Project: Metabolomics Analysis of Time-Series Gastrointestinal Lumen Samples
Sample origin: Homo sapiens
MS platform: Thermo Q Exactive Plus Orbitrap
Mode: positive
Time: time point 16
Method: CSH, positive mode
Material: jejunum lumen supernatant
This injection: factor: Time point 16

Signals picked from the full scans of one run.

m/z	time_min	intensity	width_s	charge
304.0604	12.49	1.1e5	23	-
383.3647	12.50	8.6e5	42	-
1459.3755	12.50	4.0e5	2	1
391.2561	12.50	2.2e5	38	-
123.0992	12.50	2.0e5	33	-
548.8303	12.50	1.8e5	5	-
191.0712	12.50	1.3e5	2	-
469.3305	12.50	1.2e5	16	-
354.8960	12.51	2.0e5	9	-
734.8254	12.51	1.2e5	8	-
214.0306	12.52	7.1e5	9	-
209.2020	12.52	2.9e5	34	-
257.1693	12.52	1.8e5	5	-
280.1638	12.52	1.3e5	6	-
302.1988	12.52	1.3e5	11	-
666.8382	12.52	1.2e5	3	-
422.3279	12.53	1.4e5	8	-
217.0984	12.53	1.2e5	6	-
170.0276	12.53	1.1e5	16	-
140.1269	12.53	1.2e5	16	-
241.1744	12.54	5.9e5	54	-
450.3593	12.54	4.6e5	48	-
490.8715	12.54	2.0e5	12	-
420.9695	12.54	1.2e5	6	-
197.1682	12.54	1.2e5	17	-
397.3442	12.54	1.1e5	4	-
130.1538	12.55	1.3e5	4	-
152.1440	12.55	1.3e5	3	-
684.8050	12.55	1.3e5	6	-
284.2786	12.55	1.2e5	7	-
130.1618	12.56	3.0e5	3	-
530.8628	12.56	2.7e5	15	-
764.5767	12.56	1.2e5	10	-
215.1058	12.56	1.2e5	4	-
538.8010	12.56	1.2e5	5	-
549.4726	12.56	1.2e5	5	-
218.9207	12.57	4.0e5	48	-
422.8835	12.57	3.0e5	17	-
284.9113	12.57	2.3e5	9	-
415.2741	12.58	2.8e5	14	-
304.2622	12.58	2.3e5	10	-
682.8085	12.58	2.1e5	8	-
334.2365	12.58	1.9e5	3	-
196.1811	12.58	1.4e5	7	-
802.8139	12.58	1.4e5	3	-
420.8865	12.58	7.7e5	49	-
352.8989	12.58	6.3e5	48	-
200.0746	12.58	4.7e5	57	-
750.5612	12.58	1.7e5	4	-
588.8212	12.58	1.5e5	6	-
598.8503	12.59	3.4e5	18	-
198.1775	12.59	3.1e5	5	-
274.8822	12.59	1.4e5	5	-
381.3000	12.59	1.4e5	3	-
238.0684	12.59	1.2e5	5	-
270.1528	12.59	1.1e5	3	-
158.1910	12.60	2.7e5	51	-
229.1098	12.60	2.3e5	13	-
213.1918	12.60	2.0e5	17	-
342.1930	12.60	1.7e5	4	-
230.1021	12.60	1.2e5	7	-
425.4480	12.60	1.2e5	15	-
214.1445	12.61	6.0e5	4	-
142.0043	12.61	4.3e5	11	-
352.2474	12.61	1.4e5	6	-
283.2756	12.62	5.0e5	52	-
237.0766	12.62	2.4e5	21	-
481.4001	12.62	2.0e5	5	-
371.3648	12.62	1.5e5	11	-
558.8595	12.63	1.6e5	5	-
447.9056	12.63	1.5e5	5	-
359.3281	12.63	1.3e5	1	-
214.9530	12.63	1.9e5	4	-
198.1968	12.64	1.3e5	5	-
130.1861	12.64	1.3e5	5	-
181.1705	12.65	2.4e5	6	-
750.7960	12.65	1.6e5	14	-
803.5457	12.65	1.3e5	5	-
488.8742	12.66	5.7e5	19	-
449.3392	12.66	4.9e5	13	-
556.8621	12.66	4.2e5	15	-
214.1095	12.66	3.1e5	14	-
214.0674	12.66	2.3e5	8	-
159.0272	12.66	1.6e5	9	-
478.4309	12.66	1.5e5	2	-
239.2256	12.67	6.9e5	35	1
227.2073	12.67	3.7e5	38	-
318.2417	12.67	2.4e5	19	-
762.8229	12.67	1.2e5	5	-
153.1392	12.67	5.0e5	37	1
144.1752	12.67	3.5e5	40	-
223.2177	12.67	1.4e5	3	-
379.9179	12.67	1.2e5	3	-
626.8467	12.67	1.2e5	7	-
692.8373	12.68	4.8e5	9	-
760.8255	12.68	4.0e5	3	-
624.8495	12.68	3.9e5	4	-
828.8132	12.68	3.6e5	3	-
167.1549	12.68	3.0e5	7	-
450.3425	12.68	1.9e5	6	-
694.8349	12.68	1.6e5	3	-
201.0592	12.68	1.4e5	5	-
132.1388	12.68	1.3e5	3	-
329.1058	12.68	1.3e5	9	-
131.1567	12.68	1.3e5	7	-
178.1345	12.69	6.0e5	2	-
217.1054	12.69	5.0e5	5	-
676.8664	12.69	3.7e5	5	-
833.8265	12.69	1.9e5	1	-
1016.8061	12.69	1.8e5	2	-
964.7891	12.69	1.7e5	2	-
896.8014	12.69	1.3e5	2	-
294.9400	12.69	8.9e5	4	-
736.8601	12.69	8.9e5	2	-
668.8728	12.69	7.6e5	2	-
1110.7941	12.69	7.1e5	2	-
1042.8055	12.69	6.9e5	2	-
429.2417	12.69	6.3e5	7	1
880.8282	12.69	2.9e5	2	-
757.8538	12.69	2.7e5	2	-
948.8164	12.69	2.5e5	2	-
697.8524	12.69	2.4e5	1	-
138.1283	12.69	2.3e5	7	-
194.1294	12.69	2.2e5	2	-
799.8341	12.69	2.0e5	1	-
663.8589	12.69	1.8e5	2	-
655.8726	12.69	1.6e5	2	-
812.8408	12.69	1.6e5	2	-
990.7975	12.69	1.3e5	2	-
177.0222	12.70	1.2e5	4	-
242.1216	12.71	8.9e5	3	1
258.0986	12.71	5.1e5	3	-
187.0582	12.71	5.0e5	3	1
624.9329	12.71	3.4e5	2	-
760.9082	12.71	3.1e5	2	-
692.9202	12.71	3.0e5	3	-
604.8673	12.71	2.5e5	2	-
536.8798	12.71	2.5e5	3	-
160.1814	12.71	1.9e5	2	-
220.1682	12.71	1.5e5	9	-
198.9573	12.72	6.8e5	2	-
284.9944	12.72	6.5e5	2	-
488.9576	12.72	6.0e5	2	-
556.9455	12.72	5.3e5	3	-
420.9699	12.72	5.3e5	2	-
400.9048	12.72	3.2e5	3	-
352.9822	12.72	2.1e5	2	-
666.9215	12.72	1.9e5	2	-
128.9540	12.72	5.7e5	2	-
264.9295	12.72	4.2e5	2	-
468.8926	12.72	3.4e5	3	-
672.8556	12.72	2.5e5	3	-
332.9172	12.72	2.3e5	3	-
218.1522	12.72	2.3e5	11	-
172.2066	12.73	5.4e5	2	-
173.0791	12.73	3.7e5	9	-
740.8432	12.73	2.9e5	3	-
258.1507	12.73	2.4e5	7	-
808.8310	12.73	2.3e5	3	-
876.8198	12.73	1.9e5	3	-
274.2752	12.73	1.7e5	4	-
540.8915	12.74	8.5e5	5	-
744.8549	12.74	4.6e5	3	-
760.8276	12.74	1.8e5	3	-
697.8578	12.74	1.2e5	1	-
608.8792	12.75	8.6e5	4	1
472.9039	12.75	6.6e5	7	1
854.8315	12.75	2.2e5	3	-
692.8388	12.75	1.6e5	5	-
922.8169	12.75	1.4e5	3	-
676.8671	12.75	4.5e5	3	-
420.8866	12.75	2.1e5	8	-
786.8417	12.75	1.9e5	3	-
352.8991	12.75	1.6e5	9	-
718.8536	12.75	1.4e5	4	-
488.8743	12.76	2.4e5	6	-
186.2225	12.76	1.9e5	4	-
598.8505	12.76	1.4e5	4	-
670.8501	12.78	1.2e5	8	-
135.1021	12.80	5.6e5	8	1
534.8746	12.80	2.6e5	12	-
602.8622	12.80	1.8e5	10	-
216.9236	12.82	2.3e5	10	-
466.8870	12.82	2.3e5	13	-
164.9212	12.83	1.4e5	7	-
135.1021	12.84	5.0e5	4	-
492.8859	12.85	1.9e5	12	-
214.1164	12.87	1.2e5	5	-
214.1455	12.87	4.8e5	4	-
135.1021	12.92	4.5e5	3	-
214.0319	12.92	5.3e5	8	-
214.1509	12.92	3.0e5	4	-
